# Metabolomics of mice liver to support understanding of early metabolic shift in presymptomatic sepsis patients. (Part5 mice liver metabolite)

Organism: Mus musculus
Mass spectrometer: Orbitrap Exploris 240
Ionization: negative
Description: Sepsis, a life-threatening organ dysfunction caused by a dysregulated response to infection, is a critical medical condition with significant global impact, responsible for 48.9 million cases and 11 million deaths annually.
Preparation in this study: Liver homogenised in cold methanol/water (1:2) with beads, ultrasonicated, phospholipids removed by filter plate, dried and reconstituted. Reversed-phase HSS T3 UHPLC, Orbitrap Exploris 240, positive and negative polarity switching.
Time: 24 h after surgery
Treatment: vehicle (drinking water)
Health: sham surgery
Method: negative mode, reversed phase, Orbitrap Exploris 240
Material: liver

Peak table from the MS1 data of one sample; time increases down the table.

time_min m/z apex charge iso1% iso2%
1.83 288.078 3.2e5 - - -
1.83 262.003 3.1e5 - - -
1.83 270.010 2.6e5 - - -
1.83 361.136 2.5e5 - - -
1.83 400.055 2.5e5 - - -
1.83 250.965 2.5e5 - - -
1.83 419.933 2.5e5 1 24 -
1.83 446.061 2.2e5 - - -
1.83 251.973 2.1e5 - - -
1.83 328.982 2.1e5 - - -
1.83 582.866 1.1e5 - - -
1.83 307.000 8.7e4 - - -
1.83 374.987 8.5e4 - - -
1.83 252.962 8.4e4 - - -
1.83 349.868 7.4e4 1 14 -
1.83 241.945 7.1e4 - - -
1.83 653.940 7.1e4 - - -
1.83 273.972 6.9e4 - - -
1.83 258.999 6.9e4 - - -
1.83 253.971 6.6e4 - - -
1.83 242.015 6.1e4 - - -
1.83 218.013 5.3e4 - - -
1.83 378.929 5.1e4 - - -
1.83 319.961 5.0e4 - - -
1.83 276.913 4.9e4 - - -
1.83 226.996 4.8e4 - - -
1.83 407.932 4.7e4 - - -
1.83 303.005 4.2e4 - - -
1.84 102.949 2.9e5 - - -
1.84 126.881 1.6e5 - - -
1.84 128.878 1.0e5 - - -
1.84 138.907 4.6e4 - - -
1.84 153.900 4.3e4 - - -
1.85 276.139 2.4e5 1 12 -
1.85 136.910 1.5e5 - - -
1.85 170.871 1.5e5 - - -
1.85 162.893 5.6e4 - - -
1.85 248.887 4.4e4 - - -
1.85 193.877 4.3e4 - - -
1.86 180.900 1.4e5 - - -
1.86 336.859 1.3e5 - - -
1.86 180.973 1.0e5 - - -
1.86 344.866 6.3e4 1 20 -
1.86 711.221 5.1e4 - - -
1.86 665.215 4.8e4 - - -
1.86 334.838 4.7e4 - - -
1.86 160.893 4.3e4 - - -
1.87 172.868 9.6e4 - - -
1.87 257.914 6.7e4 - - -
1.87 494.790 5.3e4 1 26 -
1.87 182.897 5.3e4 - - -
1.89 229.874 2.0e5 - - -
1.89 381.091 5.5e4 - - -
1.90 348.026 1.3e5 - - -
1.90 173.093 6.5e4 - - -
1.90 303.029 5.6e4 - - -
1.90 213.873 5.4e4 - - -
1.90 197.890 4.8e4 - - -
1.91 272.173 1.9e5 - - -
1.91 161.850 1.1e5 - - -
1.91 511.793 1.0e5 - - -
1.91 326.830 5.3e4 - - -
1.92 239.903 1.4e5 - - -
1.92 164.836 1.3e5 - - -
1.92 272.958 1.2e5 - - -
1.92 183.848 1.0e5 - - -
1.92 134.988 9.4e4 - - -
1.92 187.861 9.2e4 - - -
1.92 238.858 7.0e4 - - -
1.92 189.858 6.7e4 - - -
1.92 240.855 4.9e4 - - -
1.92 228.968 4.6e4 - - -
1.92 246.965 4.5e4 - - -
1.93 102.949 2.6e5 - - -
1.93 256.955 1.0e5 - - -
1.93 305.992 9.9e4 - - -
1.93 170.833 9.7e4 - - -
1.93 128.035 8.9e4 - - -
1.93 304.984 8.9e4 - - -
1.93 339.838 6.9e4 - - -
1.93 185.845 6.7e4 - - -
1.93 168.836 6.5e4 - - -
1.93 172.830 6.4e4 - - -
1.95 281.046 2.3e5 - - -
1.95 315.941 2.2e5 1 9 -
1.95 350.972 1.6e5 1 10 -
1.95 229.048 5.9e4 - - -
1.95 376.136 5.9e4 - - -
1.95 244.167 5.7e4 - - -
1.95 344.956 4.2e4 - - -
1.97 321.930 3.4e5 1 11 -
1.97 157.872 3.0e5 - - -
1.97 102.949 2.7e5 - - -
1.97 395.953 2.3e5 1 9 33
1.97 136.863 1.8e5 - - -
1.97 325.970 1.4e5 - - -
1.97 357.907 1.2e5 1 11 -
1.97 405.982 1.2e5 1 19 -
1.97 335.999 1.1e5 - - -
1.97 239.077 1.1e5 - - -
